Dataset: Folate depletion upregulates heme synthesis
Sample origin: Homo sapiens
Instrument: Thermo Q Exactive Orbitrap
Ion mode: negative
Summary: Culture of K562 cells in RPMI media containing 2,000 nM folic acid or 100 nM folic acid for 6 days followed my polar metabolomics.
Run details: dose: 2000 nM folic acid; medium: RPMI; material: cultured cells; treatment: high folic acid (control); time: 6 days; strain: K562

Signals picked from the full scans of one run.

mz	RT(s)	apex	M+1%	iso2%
294.061	129	1.6e5	-	-
266.066	129	1.4e5	-	-
265.083	129	1.4e5	-	-
221.057	129	1.1e5	-	-
403.052	129	9.7e4	-	-
414.068	130	1.6e5	-	-
213.004	131	8.5e5	-	-
188.056	131	7.8e5	-	-
187.007	131	7.0e5	-	-
327.072	131	6.0e5	-	-
323.088	131	6.0e5	15	-
140.035	131	5.6e5	-	-
195.030	131	4.9e5	-	-
182.009	131	4.2e5	-	-
197.057	131	4.1e5	-	-
228.160	131	2.6e5	-	-
166.051	131	2.2e5	-	-
184.061	131	2.2e5	-	-
342.046	131	2.1e5	-	-
181.062	131	2.0e5	-	-
283.057	131	2.0e5	-	-
390.068	131	1.9e5	-	-
230.030	131	1.7e5	-	-
365.099	131	1.6e5	-	-
289.101	131	1.6e5	-	-
110.025	131	1.5e5	-	-
229.071	131	1.4e5	-	-
328.031	131	1.4e5	-	-
396.094	131	1.1e5	-	-
357.083	131	1.1e5	-	-
471.077	131	1.0e5	-	-
318.046	131	9.6e4	-	-
363.057	131	9.3e4	-	-
404.083	132	3.3e5	-	-
346.041	132	1.9e5	-	-
302.088	132	1.8e5	-	-
231.123	132	1.6e5	-	-
503.104	132	1.4e5	-	-
383.109	132	1.0e5	-	-
319.067	133	7.0e5	15	28
224.056	133	6.7e5	-	-
195.989	133	6.6e5	-	-
296.077	133	6.2e5	17	-
159.030	133	5.7e5	-	-
225.040	133	4.8e5	-	-
331.067	133	4.6e5	-	-
360.094	133	3.4e5	-	-
240.087	133	2.6e5	-	-
317.042	133	2.5e5	-	-
113.012	133	2.3e5	-	-
339.072	133	2.2e5	-	-
348.056	133	2.1e5	-	-
353.063	133	2.0e5	-	-
327.083	133	1.9e5	-	-
367.078	133	1.6e5	-	-
372.094	133	1.6e5	-	-
369.094	133	1.5e5	-	-
281.160	133	1.5e5	-	-
344.035	133	1.3e5	-	-
239.067	133	1.3e5	-	-
307.057	133	1.2e5	-	-
359.110	133	1.0e5	-	-
401.073	133	9.3e4	-	-
409.089	133	9.3e4	-	-
514.673	133	9.3e4	-	-
115.040	133	8.7e4	-	-
298.093	133	8.6e4	-	-
236.056	133	8.6e4	-	-
360.057	134	7.4e5	20	-
242.067	134	5.7e5	-	-
305.051	134	4.1e5	-	-
309.073	134	3.2e5	-	-
312.072	134	3.2e5	-	-
384.094	134	2.8e5	-	-
242.031	134	2.6e5	-	-
254.697	134	2.3e5	-	-
325.104	134	1.8e5	-	-
277.047	134	1.7e5	-	-
272.077	135	8.6e5	15	-
192.049	135	8.2e5	-	-
300.072	135	7.7e5	14	-
289.119	135	7.7e5	15	-
340.104	135	7.1e5	6	-
344.062	135	6.8e5	15	-
202.035	135	6.7e5	-	-
183.041	135	6.0e5	-	-
407.083	135	5.6e5	-	-
124.040	135	4.9e5	-	-
265.046	135	4.7e5	-	-
378.044	135	4.6e5	14	-
155.035	135	4.1e5	-	-
290.052	135	4.0e5	-	-
304.067	135	3.9e5	-	-
222.041	135	3.6e5	-	-
183.030	135	3.1e5	-	-
376.089	135	2.8e5	-	-
98.025	135	2.6e5	-	-
151.051	135	2.6e5	-	-
249.051	135	2.6e5	-	-
225.052	135	2.5e5	-	-
